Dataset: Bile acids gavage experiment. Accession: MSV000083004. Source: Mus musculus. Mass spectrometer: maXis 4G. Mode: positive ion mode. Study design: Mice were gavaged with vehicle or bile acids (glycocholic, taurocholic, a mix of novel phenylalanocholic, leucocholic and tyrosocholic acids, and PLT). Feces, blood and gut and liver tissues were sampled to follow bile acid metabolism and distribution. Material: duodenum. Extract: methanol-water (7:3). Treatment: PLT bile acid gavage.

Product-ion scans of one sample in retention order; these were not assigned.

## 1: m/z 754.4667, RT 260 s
126.0244 93
129.1043 109
148.0064 172
185.1656 259
187.0729 123
187.1084 86
199.1808 105
213.1567 153
218.1436 114
227.1010 190
227.1734 393
229.1575 88
243.1365 144
245.1811 93
261.1480 131
262.1346 119
284.1245 347
285.1276 120
337.2554 86
340.2561 102
355.1735 89
355.2606 93
357.1867 147
371.1904 102
397.2065 134
415.2144 999
416.2210 197
462.2667 188
480.2751 104
501.2054 105
502.2660 108
518.2603 112
528.2989 184
537.2384 89
560.2701 104
752.4532 94

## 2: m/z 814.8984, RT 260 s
81.0787 50
126.0263 83
182.0770 50
201.0368 51
213.1182 50
287.1339 90
318.1779 62
326.1737 51
338.2565 50
462.2614 229
478.2580 51
480.2731 526
481.2818 157
482.2804 51
496.2686 53
500.2184 71
503.2618 71
516.2897 98
520.2679 90
521.2650 87
536.2223 51
536.2681 168
536.7526 58
538.2810 999
539.2842 253
540.2933 57
554.2436 88
558.2686 59
560.2479 104
561.2460 55
586.3125 57
644.0139 80
767.3687 55
787.4301 52
812.3763 106
812.8743 55

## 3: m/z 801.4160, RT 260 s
110.0749 52
117.1037 30
126.0239 66
217.1162 33
229.1165 32
229.1578 30
336.2349 30
337.2515 98
338.2626 33
355.2591 31
462.2706 162
463.2654 76
464.2750 33
478.2630 53
480.2778 999
481.2818 450
482.2721 54
483.2643 30
496.2773 95
497.2732 82
498.2840 164
499.2902 54
502.2765 32
514.2644 37
514.2983 30
516.2795 44
516.3155 38
520.2686 122
522.2803 36
534.1965 40
536.2613 163
538.2779 458
539.2806 140
540.2837 40
546.7905 33
560.2569 48

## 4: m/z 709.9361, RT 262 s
116.0793 104
120.0842 92
199.1458 141
214.1197 800
215.1402 164
217.1354 200
229.1526 138
231.1105 83
242.1564 84
244.1694 300
245.1287 316
263.1359 128
268.1634 153
286.1769 90
295.1276 230
297.1260 81
299.2051 269
300.2088 98
301.1478 111
327.1993 607
328.2055 98
387.2341 75
392.2004 96
415.2325 140
462.2692 77
480.2763 217
481.2699 87
520.2599 91
534.2883 100
536.2430 80
539.2474 999
540.2536 394
541.2609 96
562.2976 235
563.2964 137
708.3864 81

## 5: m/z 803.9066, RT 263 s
130.0520 66
187.1156 65
245.1388 61
263.1345 126
316.1510 66
337.2511 92
342.2434 65
429.1887 60
429.2331 246
430.2366 51
460.2462 51
462.2709 176
463.2656 90
478.2593 96
479.2758 61
480.1879 58
480.2793 999
481.2826 268
482.2856 77
496.2735 177
497.2744 114
498.2803 163
499.2923 57
503.2538 85
518.2581 114
520.2599 95
536.2704 232
537.2855 70
538.2778 641
539.2880 164
540.2870 87
542.3158 432
543.3237 134
560.2654 117
562.2462 70
801.4594 56

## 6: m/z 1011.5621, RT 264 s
101.0732 23
126.0288 45
251.1081 27
263.1361 29
316.1744 28
337.2507 21
353.2350 26
398.2428 21
450.2594 22
460.2510 54
462.2666 79
478.2644 144
479.2686 41
480.2766 313
481.2809 69
496.2692 999
497.2268 40
497.2736 305
498.2774 87
499.2897 21
518.2647 28
536.2610 32
538.2180 30
538.2816 22
546.2405 31
558.2552 21
595.2548 21
599.3378 22
727.3621 24
868.6422 21
886.5734 31
909.4659 23
948.9438 27
972.9722 22
994.1833 25
1009.5167 23

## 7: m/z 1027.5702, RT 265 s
462.2590 38
478.2587 27
480.2758 376
481.2751 82
496.1743 21
496.2706 999
497.2765 266
498.2846 200
499.2906 41
514.2798 82
516.2961 173
517.2955 36
518.2581 29
538.2855 51
560.2612 22
991.5389 25
993.5656 21
1011.5596 98
1012.5633 54
1013.5709 32

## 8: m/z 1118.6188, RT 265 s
229.1537 101
284.1420 37
319.2016 37
353.2390 41
425.3196 39
426.3170 39
475.2908 69
480.2753 97
496.2735 111
498.2859 53
513.2412 37
518.2518 35
531.1816 39
531.2540 999
532.2593 276
533.2516 71
536.2629 49
538.2767 86
560.2589 58
588.3737 122
589.3784 86
694.3151 220
695.3260 93
696.3173 34
793.3827 82
858.4258 39
966.4837 36
972.5835 37
991.3840 40
1023.8774 39
1043.0016 37
1049.5450 36
1055.9652 38
1072.5394 41
1115.5431 42
1118.6168 515

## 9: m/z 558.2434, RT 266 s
102.0585 53
130.0649 42
141.1028 37
147.0792 86
185.1369 31
187.1455 41
199.1806 118
200.1831 30
217.1327 66
227.1695 40
238.1287 40
248.1261 71
256.1396 39
257.1397 49
261.1226 44
284.1429 95
296.1967 31
298.1685 31
335.2448 38
337.2518 48
363.2127 33
385.1863 45
494.2988 31
516.1945 35
519.2213 35
520.2306 85
536.2327 56
537.2455 93
538.2363 53
539.2318 37
540.2198 50
551.2076 35
552.2312 37
555.2548 276
556.2437 245
558.2459 999

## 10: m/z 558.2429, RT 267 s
86.1001 54
120.0845 90
129.1068 86
130.0551 77
173.1283 40
185.1382 52
199.1877 59
201.1228 90
211.1433 44
213.1377 35
215.1336 36
233.1659 39
235.1068 52
249.1259 68
263.1084 51
263.1378 58
284.1434 58
307.1141 35
367.1252 41
495.1888 42
501.2076 41
519.2269 63
520.2300 102
524.2385 38
534.2124 39
536.2318 51
537.2380 117
538.2447 176
539.2269 63
540.2267 60
552.2372 61
554.2592 60
554.7494 41
555.2471 428
556.2434 260
558.2455 999

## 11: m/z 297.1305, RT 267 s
85.9971 66
97.0754 61
105.0756 191
107.0517 69
116.0761 62
118.0368 63
119.0884 61
120.0898 71
123.0876 62
133.1004 70
143.0912 139
145.1098 99
148.1301 95
157.1071 108
159.1259 76
163.9740 142
168.0934 100
173.1362 89
175.1164 100
181.9816 248
187.1551 73
197.1296 105
199.1456 105
199.9537 58
199.9896 999
201.9803 72
217.1933 68
217.9998 172
225.1680 141
237.1577 91
253.1835 80
255.1794 72
263.0720 57
270.1889 61
273.1224 65
275.1237 59

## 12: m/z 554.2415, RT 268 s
110.0758 19
126.0274 17
129.1085 13
148.0047 35
281.1956 16
488.2187 16
500.2146 25
506.2322 13
516.2070 27
518.2212 99
519.2312 44
520.2363 26
524.2348 36
534.2164 121
535.2133 34
536.2325 396
537.2344 126
538.2476 38
545.2437 15
552.2275 656
554.2433 999

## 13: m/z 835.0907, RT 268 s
102.0597 25
120.0838 40
185.0938 22
203.1030 999
204.1046 129
244.1290 20
337.2521 32
350.1667 144
355.2636 29
462.2692 80
464.2812 29
480.2751 33
496.2693 35
536.2546 27
538.2720 46
539.2725 21
552.2278 29
554.2430 51
572.2711 21
695.2982 21

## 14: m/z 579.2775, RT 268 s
102.0579 157
110.0745 75
116.0723 65
129.1076 164
140.0915 69
159.0953 171
170.0659 79
175.1171 63
177.1018 77
198.0863 65
213.1578 87
227.1040 102
231.1018 65
234.1299 65
242.1581 64
284.1342 85
346.1640 69
500.2126 62
502.2328 95
520.2382 351
521.2505 176
536.2331 246
537.2512 90
538.2460 833
539.2546 369
540.2411 83
544.2618 99
554.2407 163
555.2455 99
556.2596 999
557.2609 411
558.2473 82
559.2483 76
570.2307 85
572.2486 86
573.2402 79

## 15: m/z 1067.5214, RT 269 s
146.1195 142
337.2494 149
462.2646 453
463.2660 304
464.2798 105
478.2516 146
480.2733 680
481.2787 190
496.2716 351
498.2867 384
499.2965 201
500.2089 112
516.2949 216
518.2461 257
520.2706 134
522.2798 227
536.2652 433
538.2791 999
539.2840 379
540.2852 117
552.2294 233
554.2422 335
555.2496 106
560.2608 207
979.4681 120
1013.4957 145
1015.4957 223
1016.5090 107
1033.5105 354
1034.5201 157
1049.5027 163
1050.5287 117
1051.5328 314
1052.5566 127
1053.5538 161
1067.5330 133

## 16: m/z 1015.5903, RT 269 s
208.0634 28
319.2393 36
337.2512 135
460.2397 40
462.2048 57
462.2632 999
463.2707 343
464.2753 269
465.2816 54
466.2657 25
478.2606 104
480.2764 911
481.2790 336
482.2809 127
488.2605 33
496.1448 26
496.2667 115
497.2694 89
498.2851 776
499.2943 281
500.2856 66
514.2786 40
516.2957 481
517.2905 145
518.2752 31
519.3130 30
520.2603 49
521.2801 60
529.2371 27
538.2772 134
539.2760 59
540.2711 37
554.2491 69
556.2582 32
560.2649 75
561.2761 44

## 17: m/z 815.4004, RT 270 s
260.1183 34
337.2523 96
462.2648 455
463.2645 189
480.2762 338
481.2784 92
496.2470 35
498.2862 251
499.2871 90
516.2860 69
517.3016 77
518.2509 65
520.2738 201
533.3253 66
536.2723 47
538.2784 999
539.2799 299
540.2888 96
552.2338 41
554.2381 166
555.2589 35
556.2521 65
560.2561 88
570.2068 54
571.2316 39
759.3450 38
767.3778 52
777.8765 42
785.4139 36
787.3593 38
794.3854 34
804.3917 85
806.4050 36
811.8969 49
812.3994 39
812.8889 87

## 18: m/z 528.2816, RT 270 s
126.0256 201
147.1186 61
148.0040 119
175.1542 104
199.1486 120
201.1591 91
208.0643 69
215.1815 68
319.2378 142
335.2324 109
337.2501 391
338.2538 146
339.2612 57
395.2583 79
396.2607 85
413.2612 222
414.2680 58
460.2537 160
462.2642 999
463.2673 324
464.2729 378
465.2774 129
466.2810 57
478.2605 214
480.2780 119
481.2724 58
484.2497 243
485.2394 88
486.2576 84
496.2746 69
502.2568 248
503.2564 87
504.2505 81
519.2210 58
520.2720 337
521.2663 103

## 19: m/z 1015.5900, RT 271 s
337.2491 89
338.2547 30
461.2615 20
462.1975 38
462.2663 999
463.2680 269
464.2777 129
465.2800 22
480.2766 685
481.2794 303
482.2820 76
496.2784 43
498.2878 678
499.2906 197
500.2869 53
516.2958 348
517.3000 84
518.3152 31
538.2730 52
1015.6006 21

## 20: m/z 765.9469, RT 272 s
146.1170 30
208.0206 26
208.0601 21
213.0502 24
226.1170 21
277.1079 25
319.2510 33
337.2519 102
338.2639 53
345.2141 26
352.1595 23
414.2289 22
431.3093 21
462.2659 999
463.2672 271
464.2767 172
465.2776 108
478.2539 26
480.2755 601
481.2858 102
482.2783 106
483.2895 29
494.2502 37
496.2851 33
498.2260 52
498.2863 605
499.2923 196
500.2889 32
516.2990 352
517.2971 81
518.2989 30
538.2689 33
555.2441 24
565.3190 26

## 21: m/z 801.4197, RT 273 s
337.2496 119
338.2559 20
339.2507 31
462.2655 999
463.2700 267
464.2731 74
465.2647 38
466.2934 26
480.2768 724
481.2812 177
482.2788 61
483.2792 40
498.2877 574
499.2893 168
500.2798 53
502.2616 30
516.1901 23
516.2952 433
517.3022 106
518.2922 51
520.2663 47
521.2693 36
533.3152 66
534.1878 39
534.3226 48
535.3270 24
538.2773 390
539.2776 118
540.2459 29
540.2873 39
552.2049 34
554.2458 37
560.2708 57
561.2618 23
570.2135 38

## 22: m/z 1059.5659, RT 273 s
338.2526 39
462.2659 617
463.2648 207
464.2746 58
480.2783 699
481.2777 207
482.2837 67
498.2275 66
498.2876 819
499.2914 453
500.2985 117
516.2994 999
517.3032 194
518.2863 91
518.3234 67
520.2667 74
533.3206 257
534.3258 159
538.2836 494
539.2806 373
540.2832 102
541.2816 57
555.2651 42
890.5154 39
1031.5939 614
1032.5931 468
1033.5895 190
1034.6122 75
1035.5895 40
1051.5376 87
1052.5305 79
1053.5695 440
1054.5773 177
1055.5787 305
1056.5576 207
1057.5775 94

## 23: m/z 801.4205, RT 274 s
337.2486 117
338.2584 24
420.2195 22
462.2652 999
463.2677 383
464.2642 124
465.2653 22
480.1994 31
480.2729 687
481.2777 174
482.2880 81
483.2856 25
498.2869 741
499.2910 172
500.2020 22
500.2891 80
516.1767 36
516.2950 390
517.1882 23
517.3062 108
518.2916 31
520.2617 30
521.2709 22
533.3179 67
534.3112 24
536.2606 21
538.2792 387
539.2825 181
540.2747 38
554.2457 53
560.2538 55
561.2804 21
570.2074 22
576.2695 21
740.8529 23
798.4584 22

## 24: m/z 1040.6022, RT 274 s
337.2542 39
462.2644 290
463.2693 169
464.2726 49
480.2755 378
481.2728 78
482.2654 31
483.2673 27
496.2672 30
498.2837 514
499.2937 118
500.2918 82
516.2971 527
517.3033 199
518.2976 85
519.2935 23
521.2977 33
533.3279 91
534.3267 109
536.3266 26
538.2768 448
539.2857 115
540.2891 49
1013.5905 29
1014.5632 24
1015.5945 53
1016.5892 56
1029.5999 27
1031.5890 999
1032.5939 554
1033.5914 269
1034.5913 116
1035.5671 30
1036.5618 26
1036.6075 23
1037.5756 61

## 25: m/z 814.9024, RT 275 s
81.0761 40
122.0944 37
214.1235 55
337.2498 62
413.2583 52
414.2671 67
421.2003 38
462.2680 460
463.2714 139
464.2625 74
480.2801 385
481.2698 72
483.2963 37
498.2883 223
499.2910 162
516.3010 113
517.2961 52
520.2693 151
538.2814 999
539.2308 51
539.2877 203
540.2850 74
542.2991 36
554.2548 105
555.2468 39
598.2430 72
599.2372 58
750.3448 42
757.8558 39
769.3943 36
776.3638 54
784.8621 39
793.8812 47
811.8936 58
812.3917 77
812.9001 78

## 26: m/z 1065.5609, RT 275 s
338.2591 49
462.2659 612
463.2708 184
464.2794 81
480.2737 695
481.2769 166
482.2642 96
498.2892 999
499.2930 241
500.2825 116
516.2971 859
517.2943 270
518.2895 100
533.3245 320
534.3136 109
538.2791 519
539.2864 136
540.2854 123
1031.5924 424
1032.6040 218
1033.5344 189
1033.6068 191
1034.5149 115
1034.6056 58
1049.4950 59
1051.5332 570
1052.5369 155
1053.5635 455
1054.5623 218
1055.5537 123
1056.5824 69
1058.5551 51
1062.0524 108
1063.0315 61
1063.0697 89
1063.5347 50

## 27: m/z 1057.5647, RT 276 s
413.2628 34
462.2622 344
463.2700 146
464.2592 52
480.2763 301
481.2752 50
498.2858 510
499.2895 153
500.2903 59
516.2408 32
516.2971 506
517.2987 181
518.3013 54
520.2641 49
533.3253 138
534.3284 61
538.2795 999
539.2842 414
540.2726 169
560.2619 35
1013.5764 35
1015.6151 26
1031.5935 353
1032.5934 247
1033.5966 122
1034.5835 35
1034.6342 27
1035.5619 30
1037.5956 27
1039.5865 25
1051.5178 54
1053.5739 472
1054.0955 34
1054.5698 512
1055.5721 375
1057.5577 49

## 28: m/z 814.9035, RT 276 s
337.2504 62
338.2515 48
395.2493 46
413.2657 80
462.2651 650
463.2706 280
464.2589 48
480.2751 447
481.2747 74
482.2806 76
498.2843 281
499.2935 96
500.2141 77
500.2906 40
516.2991 130
517.3022 40
518.2895 44
520.2762 211
521.2856 42
533.3223 57
538.2784 999
539.2810 370
540.2501 73
540.2855 144
554.2508 131
555.2533 63
558.2496 45
560.2570 85
576.2661 35
598.2471 58
740.3522 61
785.8771 41
811.8948 43
812.3960 42
812.9125 57
813.3901 46

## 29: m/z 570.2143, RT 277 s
84.0866 58
103.0537 49
120.0849 45
129.0962 49
144.0647 51
147.1119 45
205.1208 59
207.1110 61
227.1784 44
230.1343 49
251.1478 44
253.1874 85
282.0017 44
337.2616 44
340.2610 44
427.2382 55
440.2165 46
462.2694 65
500.1565 59
505.2519 44
512.2388 47
514.1976 50
516.1841 999
517.1907 414
518.1804 171
521.2556 68
532.1988 51
533.1967 57
534.1994 377
535.1985 155
540.2804 46
552.2043 190
553.2064 105
554.1632 51
554.2577 96
570.2182 298

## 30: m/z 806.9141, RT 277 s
159.0911 20
230.1244 21
337.2512 96
414.2589 21
461.9547 20
462.1667 34
462.2654 999
463.2666 274
464.2614 110
465.2517 23
480.2738 832
481.2809 182
482.2843 66
498.2873 535
499.2855 160
500.2925 50
502.2658 34
516.2961 337
517.3026 85
518.2990 42
520.2643 89
521.2554 22
533.3312 33
534.3272 36
538.1649 25
538.2795 828
539.2829 386
540.2787 77
541.2773 26
554.2457 70
555.2547 34
560.2587 212
561.2635 65
576.2662 21
804.4149 24
804.8991 28
